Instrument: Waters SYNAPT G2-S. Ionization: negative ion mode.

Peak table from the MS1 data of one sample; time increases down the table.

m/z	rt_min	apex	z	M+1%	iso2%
124.991	0.72	1.2e3	-	-	-
328.963	0.72	1.0e3	-	-	-
243.966	0.72	6.7e2	-	-	-
506.070	0.72	6.1e2	-	-	-
336.083	0.72	5.8e2	-	-	-
595.108	0.74	3.5e3	-	-	-
202.035	0.74	2.4e3	-	-	-
106.981	0.74	1.9e3	-	-	-
242.079	0.74	1.7e3	-	-	-
99.009	0.74	1.6e3	-	-	-
249.022	0.74	1.6e3	-	-	-
306.081	0.74	1.6e3	-	-	-
758.993	0.74	1.5e3	-	-	-
80.965	0.74	1.5e3	-	-	-
214.049	0.74	1.3e3	-	-	-
127.051	0.74	1.3e3	-	-	-
87.009	0.74	1.0e3	-	-	-
81.953	0.74	8.4e2	-	-	-
85.030	0.74	6.6e2	-	-	-
101.025	0.77	3.1e3	-	-	-
460.166	0.77	2.4e3	-	-	-
487.177	0.77	2.2e3	-	-	-
149.046	0.77	1.8e3	-	-	-
164.039	0.77	1.6e3	-	-	-
506.154	0.77	1.4e3	-	-	-
323.098	0.77	1.1e3	-	-	-
282.028	0.77	8.8e2	-	-	-
59.014	0.77	6.2e2	-	-	-
197.940	0.77	4.4e2	-	-	-
430.043	0.79	3.4e3	-	-	-
272.087	0.79	2.5e3	-	-	-
139.985	0.79	2.0e3	-	-	-
170.046	0.79	2.0e3	-	-	-
182.013	0.79	1.8e3	-	-	-
610.164	0.79	1.5e3	-	-	-
182.046	0.79	1.4e3	-	-	-
493.052	0.79	1.2e3	-	-	-
111.020	0.79	1.2e3	-	-	-
268.049	0.79	1.1e3	-	-	-
307.114	0.79	9.7e2	-	-	-
